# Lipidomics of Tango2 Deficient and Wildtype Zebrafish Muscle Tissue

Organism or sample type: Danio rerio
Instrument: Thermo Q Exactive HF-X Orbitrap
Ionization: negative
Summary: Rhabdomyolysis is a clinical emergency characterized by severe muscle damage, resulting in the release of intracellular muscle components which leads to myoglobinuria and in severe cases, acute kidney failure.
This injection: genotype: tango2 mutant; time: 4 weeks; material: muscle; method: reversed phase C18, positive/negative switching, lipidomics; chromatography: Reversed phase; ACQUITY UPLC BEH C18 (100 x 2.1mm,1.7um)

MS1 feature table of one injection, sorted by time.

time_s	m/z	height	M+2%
76	367.2134	3.1e5	-
76	501.2150	3.0e5	-
76	334.1594	3.0e5	-
76	761.3974	2.9e5	-
76	593.3557	2.7e5	-
76	443.1930	2.4e5	-
77	325.2026	1.2e6	-
77	259.1193	1.1e6	-
77	257.1400	1.0e6	-
77	341.1976	9.3e5	-
77	383.2448	8.4e5	-
77	331.1768	8.0e5	-
77	241.1448	7.4e5	-
77	487.2559	7.4e5	-
77	417.2140	6.9e5	-
77	227.1291	6.8e5	-
77	443.2295	6.7e5	-
77	493.2663	6.7e5	-
77	501.2718	6.7e5	-
77	479.2509	6.6e5	-
77	485.2776	6.4e5	-
77	399.2395	6.4e5	-
77	693.3723	6.3e5	-
77	619.3354	6.2e5	-
77	649.3461	6.1e5	-
77	271.1555	5.8e5	-
77	413.2553	5.7e5	-
77	211.1339	5.6e5	-
77	589.2876	5.6e5	-
77	575.3089	5.5e5	-
77	605.3561	5.5e5	-
77	417.2503	5.4e5	-
77	289.1296	5.2e5	-
77	387.1668	5.2e5	-
77	415.1980	5.1e5	-
77	649.3098	5.0e5	-
77	405.1774	4.9e5	-
77	589.3253	4.8e5	-
77	559.3144	4.7e5	-
77	499.3291	4.7e5	-
77	385.2237	4.5e5	-
77	369.2288	4.3e5	-
77	587.3458	4.3e5	-
77	297.1707	4.2e5	-
77	573.3303	4.2e5	-
77	329.1973	4.2e5	-
77	649.3826	4.2e5	-
77	469.2823	4.2e5	-
77	457.2455	4.2e5	-
77	721.4036	4.2e5	-
77	459.2972	4.1e5	-
77	661.3081	4.0e5	-
77	485.2403	4.0e5	-
77	267.1605	4.0e5	-
77	533.3343	3.7e5	-
77	543.2830	3.7e5	-
77	275.1506	3.5e5	-
77	545.2617	3.4e5	-
77	543.3191	3.3e5	-
77	317.1244	3.2e5	-
77	361.2238	3.2e5	-
77	691.3913	3.1e5	-
77	751.3784	3.0e5	-
77	589.2306	3.0e5	-
78	313.1663	8.7e5	-
78	343.2133	8.3e5	-
78	473.2776	8.0e5	-
78	285.1712	7.7e5	-
78	471.2605	7.5e5	-
78	283.1377	7.3e5	-
78	413.2192	6.9e5	-
78	255.1605	6.8e5	-
78	301.1660	6.7e5	-
78	283.1555	6.4e5	-
78	489.2355	6.0e5	-
78	459.2611	5.8e5	-
78	603.3409	5.8e5	-
78	441.2865	5.7e5	-
78	559.2203	5.5e5	-
78	313.2025	5.3e5	-
78	411.2396	5.2e5	-
78	475.2923	5.1e5	-
78	513.3087	5.1e5	-
78	487.2926	5.0e5	-
78	517.3030	5.0e5	-
78	461.2042	4.8e5	-
78	255.1239	4.8e5	-
78	455.2661	4.7e5	-
78	431.1929	4.7e5	-
78	339.1815	4.7e5	-
78	447.2606	4.4e5	-
78	431.2654	4.0e5	-
78	677.3771	3.9e5	-
78	557.3348	3.8e5	-
78	555.3565	3.7e5	-
78	229.1082	3.3e5	-
78	497.3132	3.2e5	-
78	497.2766	3.2e5	-
78	445.2815	2.8e5	-
78	239.1290	2.7e5	-
78	337.2390	2.6e5	-
80	315.1818	8.1e5	-
80	225.1496	5.2e5	-
80	477.2712	4.7e5	-
80	239.1653	4.5e5	-
80	309.2074	4.4e5	-
80	215.1288	4.2e5	-
80	439.2711	4.0e5	-
80	341.1609	3.7e5	-
80	515.2871	3.7e5	-
80	527.3243	3.1e5	-
80	529.3396	2.9e5	-
80	573.3664	2.7e5	-
81	355.2135	6.8e5	-
81	457.2816	4.9e5	-
81	447.1667	4.6e5	-
81	425.2917	4.5e5	-
81	401.2550	4.4e5	-
81	201.1132	4.2e5	-
81	311.1865	4.0e5	-
81	381.2298	3.7e5	-
81	575.3452	3.6e5	-
81	333.1922	3.6e5	-
81	427.2707	3.3e5	-
81	395.2445	2.6e5	-
81	601.3262	2.5e5	-
83	357.2290	9.3e5	-
83	327.2183	9.1e5	-
83	203.0561	6.8e5	-
83	253.1813	6.8e5	-
83	339.2181	6.0e5	-
83	229.1446	6.0e5	-
83	415.2709	5.6e5	-
83	455.3024	4.8e5	-
83	371.2445	4.4e5	-
83	281.1761	4.4e5	-
83	425.2564	4.3e5	-
83	329.2340	3.9e5	-
83	443.3021	3.7e5	-
83	281.2124	3.1e5	-
83	473.3129	2.2e5	-
84	426.9686	7.7e5	-
84	399.2758	5.6e5	-
84	385.2603	5.4e5	-
84	323.1501	2.5e5	-
84	527.2299	2.4e5	-
85	213.1497	1.0e6	-
85	271.1920	8.5e5	-
85	355.2495	4.5e5	-
85	381.2653	4.2e5	-
85	579.2027	3.7e5	-
85	794.0738	2.0e5	-
87	283.1922	1.2e6	-
87	374.2457	1.1e6	-
87	367.2496	6.7e5	-
87	257.1762	6.0e5	-
87	353.2337	4.6e5	-
87	227.1653	4.5e5	-
87	287.1867	3.1e5	-
87	439.3071	2.8e5	-
88	253.1449	1.1e6	-
88	297.2075	5.9e5	-
88	397.2602	4.9e5	-
88	301.2022	4.4e5	-
88	315.2181	2.9e5	-
90	369.2651	6.3e5	-
90	262.0749	3.5e5	-
90	427.3071	3.2e5	-
90	516.3091	2.8e5	-
90	457.3182	2.7e5	-
90	323.2591	2.1e5	-
90	287.2229	1.9e5	-
90	223.1339	1.7e5	-
91	311.2235	1.2e6	-
91	298.1570	9.9e5	-
91	267.1441	7.1e5	-
91	499.1728	3.9e5	-
91	465.3228	3.1e5	-
91	529.2456	2.5e5	-
91	267.1522	2.5e5	-
91	575.2504	1.9e5	-
93	863.6204	3.8e5	-
93	1566.9714	2.7e5	-
94	218.9390	9.8e5	-
94	479.2041	5.9e5	-
94	367.0347	2.4e5	-
94	235.9261	1.7e5	-
95	295.2279	5.1e5	-
95	411.0060	3.1e5	-
95	413.2916	3.0e5	-
95	1666.9651	2.9e5	-
95	557.3711	2.3e5	-
95	320.9965	2.2e5	-
97	343.2493	3.9e5	-
97	320.1903	3.7e5	-
97	282.0985	2.9e5	-
97	309.2437	2.8e5	-
98	421.1563	1.2e6	36
98	313.2390	6.9e5	-
98	439.1897	5.4e5	-
